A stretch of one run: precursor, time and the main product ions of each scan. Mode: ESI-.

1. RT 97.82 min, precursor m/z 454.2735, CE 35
strong (>30%): 408.2954

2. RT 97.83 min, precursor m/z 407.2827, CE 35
strong (>30%): 389.3437

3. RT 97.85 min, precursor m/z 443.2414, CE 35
strong (>30%): 387.4401 425.1296 407.3594 353.3368 425.7787 396.8816
medium (5-30%): 415.3284 389.2953 401.0061 399.2394 371.2939 397.8270 388.4502 345.3241 313.2637 355.1801 351.3168 315.1805 271.3387 243.1368 335.3028 319.2415 232.9161 395.6611 237.1968 255.0547 253.1478 179.1278 147.0640 423.3754 283.1270 370.2770 183.1486 385.4269 295.2312 375.1443

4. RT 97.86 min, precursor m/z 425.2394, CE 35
strong (>30%): 407.3780 379.2982 343.3143
medium (5-30%): 381.1996 363.6715 353.2366 380.2385 335.2198 255.2003 277.1270 296.3640 271.2723 388.8741 367.1593 393.7986 405.8969 408.2869 257.0716
weak (<5%): 161.0603 288.9756 215.8369 371.1323

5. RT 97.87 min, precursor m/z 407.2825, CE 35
strong (>30%): 389.3349

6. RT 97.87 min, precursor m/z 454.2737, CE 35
strong (>30%): 408.3620

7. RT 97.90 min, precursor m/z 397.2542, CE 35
strong (>30%): 343.3782 379.0805 353.3166
medium (5-30%): 355.3515 311.1283 376.9392 354.2506 285.1251 360.9773 369.1046 323.1944 297.3109 255.7956 331.3694 314.1536
weak (<5%): 185.1846 190.9656

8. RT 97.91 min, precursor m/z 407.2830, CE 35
strong (>30%): 389.3463

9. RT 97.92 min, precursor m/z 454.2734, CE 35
strong (>30%): 408.3656
medium (5-30%): 407.4274 435.9678

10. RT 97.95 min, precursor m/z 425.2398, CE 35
strong (>30%): 407.2080
medium (5-30%): 408.4205 343.4078 379.4210 370.8712 363.3107 381.2219 344.3666 364.9286 221.1529 308.6812 340.8459 345.0888 219.1943 389.4678
weak (<5%): 228.8990 394.3120 404.1862

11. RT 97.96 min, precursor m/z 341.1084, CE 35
strong (>30%): 178.9623 323.3716 322.3972
medium (5-30%): 325.1981 119.0098 297.1889 112.9269 305.2449 279.3389 161.0513 281.0012 285.1371 131.0276 101.0611 184.0109 287.1328 282.2261 245.1453 250.9865 149.1566 326.1263 263.2216 182.9385 324.2036
weak (<5%): 254.2617 313.3735

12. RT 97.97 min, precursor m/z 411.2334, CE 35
strong (>30%): 392.4400 339.3960 367.3377 393.4515 390.3080
medium (5-30%): 365.0996 391.6707 353.2217 395.1729 383.2364 347.3156 329.0500 286.1807
weak (<5%): 162.9320 147.0886 338.2013 313.3522 259.0146

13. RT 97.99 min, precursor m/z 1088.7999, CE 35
strong (>30%): 1043.8496 713.7753
medium (5-30%): 659.5530 1053.9200 1045.5975 1043.1232 972.3503 1071.4242 861.2590 1072.9326 740.6048 790.7468 814.9174 1042.0186 885.5122 759.6863 652.7972 980.8136 891.4032 731.7136 461.3606
weak (<5%): 775.9387

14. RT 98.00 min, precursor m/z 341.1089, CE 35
strong (>30%): 178.9937 323.2302 322.3989 297.2421
medium (5-30%): 325.2454 112.9798 160.9043 142.9116 296.2174 326.2244 183.9225 285.0469 118.9397 148.9336 130.9306 287.0699 183.0640 279.0541 255.0981 207.0430
weak (<5%): 184.9675 258.0455

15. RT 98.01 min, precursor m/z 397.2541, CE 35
strong (>30%): 379.2600 343.3778 353.3504
medium (5-30%): 333.1878 354.0977 361.0890 380.1500 377.3677 378.2602 227.9928 351.8723 369.8106 341.3135 322.9650 194.9924 361.9822 355.3981 313.3262 308.9520 340.1446 381.4063 363.3896 234.9527
weak (<5%): 207.0569 338.2890 317.2837 332.3960 261.3303 144.9653

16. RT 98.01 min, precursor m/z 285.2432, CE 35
strong (>30%): 267.0576
medium (5-30%): 268.0869 239.2700 241.1391

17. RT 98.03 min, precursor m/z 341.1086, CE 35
strong (>30%): 178.9932 323.3004 297.2754 160.8777
medium (5-30%): 118.9934 322.2328 112.9907 130.9573 143.0648 325.3130 183.9654 295.1826 285.1662 278.8192 312.2193 183.0699 213.0949 125.0745 185.0374 199.0418 287.1440
weak (<5%): 148.9775 281.1234 239.9884

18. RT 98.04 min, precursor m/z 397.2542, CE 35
strong (>30%): 343.4135 379.9377 353.3178
medium (5-30%): 325.2353 379.1635 354.0563 355.1934 305.2749 351.0800 356.9533 361.3376 338.2373 182.9108 339.0964 335.3106 282.1308 315.3120 349.3412 332.9284
weak (<5%): 249.2482

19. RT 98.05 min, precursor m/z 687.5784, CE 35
strong (>30%): 641.6290
medium (5-30%): 669.3067 643.0584 668.5380 269.1260 670.8723 644.9170
weak (<5%): 625.3773 626.2333

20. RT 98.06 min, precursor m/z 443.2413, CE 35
strong (>30%): 381.1586 401.3365 427.2185
medium (5-30%): 271.2920 399.0541 388.4418 229.1903 407.4235 429.5209 277.2950 355.2403 329.2284 411.2147 400.4160 317.1732 362.1459 332.9647 349.3260
weak (<5%): 130.8992 254.7852 344.1411 416.1342

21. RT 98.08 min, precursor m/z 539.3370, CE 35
strong (>30%): 293.2597
medium (5-30%): 521.3932 495.4036
weak (<5%): 237.1734 523.4662 483.1879

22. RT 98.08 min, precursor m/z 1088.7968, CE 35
strong (>30%): 1043.7933 1072.9542
medium (5-30%): 921.1296 981.2445 593.0813 571.4377 999.1909 740.8154 759.1291 758.4606 907.6512
weak (<5%): 741.7288 1001.9696

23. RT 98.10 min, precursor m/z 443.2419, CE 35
strong (>30%): 381.1480
medium (5-30%): 427.3341 353.1947 399.2529 409.4192 355.1367 407.7159 271.3410 357.3925 336.2233
weak (<5%): 375.1517 428.6747

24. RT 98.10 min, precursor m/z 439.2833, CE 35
strong (>30%): 421.4121 395.4082 367.3922 385.3383 355.1580
medium (5-30%): 424.4867 425.1955 342.3659 325.1983 403.1819 383.2761 345.8470 407.0252 331.0943 191.2073 401.4861 422.3175 379.1779 434.9232 411.4358 309.3203 366.3279 291.1559 335.4079 393.8170 266.8793 303.1773 423.1739 271.2883 353.9860 333.0178 279.2158
weak (<5%): 257.3047 201.0715

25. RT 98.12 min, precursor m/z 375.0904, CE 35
strong (>30%): 356.3211 357.2831 343.3865 331.3579
medium (5-30%): 248.9138 221.0410 330.2357 339.2648 319.1435 291.1616 299.1282 247.1884 315.2675 347.6780 146.9306 338.3100 312.1792 225.0909 155.1842 195.8921
weak (<5%): 313.3739 137.0987 305.1953 347.0496

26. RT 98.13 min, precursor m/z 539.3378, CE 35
strong (>30%): 293.2401
medium (5-30%): 495.3129 521.4267
weak (<5%): 249.2197

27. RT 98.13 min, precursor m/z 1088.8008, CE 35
strong (>30%): 1043.7778
medium (5-30%): 759.4048 424.9624 1008.8059 856.6885 788.9058 1071.5802 1067.0898 1028.4913 562.0652 713.8059

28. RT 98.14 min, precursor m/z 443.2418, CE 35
strong (>30%): 380.9748 401.2970
medium (5-30%): 427.1641 277.3177 388.4518 399.3864 387.4343 231.2865 271.2774 355.1165 428.1401 414.6811 295.2410 356.9630 390.4583 359.2567
weak (<5%): 201.9591 361.4080 242.9135 315.2001 275.2090

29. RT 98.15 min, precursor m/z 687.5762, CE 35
strong (>30%): 641.7337
medium (5-30%): 669.1133 670.0717 643.4230 655.4934 627.6699 672.3159
weak (<5%): 626.4180

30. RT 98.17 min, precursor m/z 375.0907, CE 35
strong (>30%): 116.8423
medium (5-30%): 357.3925 331.3997 356.3493 347.3969

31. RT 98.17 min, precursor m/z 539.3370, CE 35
strong (>30%): 293.2381
medium (5-30%): 521.3466 237.2062
weak (<5%): 493.4521

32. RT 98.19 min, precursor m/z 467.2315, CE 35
strong (>30%): 449.3221 450.3985

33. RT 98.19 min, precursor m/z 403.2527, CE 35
strong (>30%): 387.3398 385.1801
medium (5-30%): 359.2690 357.0384 148.9634 339.0422 311.3562 371.2271 369.0403 228.9895 360.2755 347.2440 287.2670 245.2996 290.2188 385.9184
weak (<5%): 257.1756 361.7287

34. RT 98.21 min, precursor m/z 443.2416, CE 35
strong (>30%): 387.3108 397.1635 353.1258 407.2483 399.3280
medium (5-30%): 425.4888 327.3229 398.1974 402.3383 169.1521 339.3647 337.3367 179.0464 293.2061 374.9734 335.4123 314.9075 380.3249 426.2331 346.1701 415.8035 341.7109 388.3069 280.3117 411.4838 235.0411 233.1319 299.1122
weak (<5%): 311.1719

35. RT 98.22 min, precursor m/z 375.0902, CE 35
strong (>30%): 116.9313 356.3382 357.4148
medium (5-30%): 342.8049 331.2498
weak (<5%): 315.3940 277.0973 220.9195 332.8259 271.2597 299.2591

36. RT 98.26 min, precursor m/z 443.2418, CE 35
strong (>30%): 387.3399
medium (5-30%): 399.4435 425.2424 397.0226 437.3813 407.1570 335.3447 242.9997 293.2807 428.8575 434.1858 421.5058 355.3578 329.1051 277.1487 357.3944 170.9965 295.2845 369.2658
weak (<5%): 401.0699 391.3063 406.1602 374.2862

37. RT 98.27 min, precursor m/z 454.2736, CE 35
strong (>30%): 408.3680
medium (5-30%): 407.3564 436.0959

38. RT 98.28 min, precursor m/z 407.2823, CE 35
strong (>30%): 389.3765

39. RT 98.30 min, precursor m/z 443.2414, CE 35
strong (>30%): 387.4624 353.3174 388.7267 425.5166 399.4619
medium (5-30%): 407.4808 397.0997 337.1209 293.0978 415.4641 241.0027 371.3029 339.4001 357.4117 193.1080 335.3799 324.9997 424.8913 369.3903 305.0060 365.6792 150.8184 341.0117 370.4276 243.2122 382.2647 398.3926 215.1824 434.9688
weak (<5%): 389.4584 374.9475 312.3075 393.2971

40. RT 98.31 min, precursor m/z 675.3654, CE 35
strong (>30%): 437.3143 631.3958 479.4739 613.4516 463.3735 628.9215
medium (5-30%): 317.1489 657.5458 309.2316 351.2902 578.9793 589.2188 295.2323 461.4858 365.1918 605.6863 380.7508 546.2257 352.3943 666.8334 377.2114 419.4224 548.7169 630.0460 544.6113 503.3848 507.4460 409.3510 471.2226 595.2681 561.4415 357.2927 639.3024 429.3635 443.4150 226.1307

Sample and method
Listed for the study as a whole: Petroselinum crispum, blank sample
Mass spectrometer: LTQ-FT (Thermo Fisher Scientific)
Sample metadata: cultivar: Paramount; treatment: cultivation shelf grown, 34S labeled; tissue: root
Title: LC-MS analysis of parsley
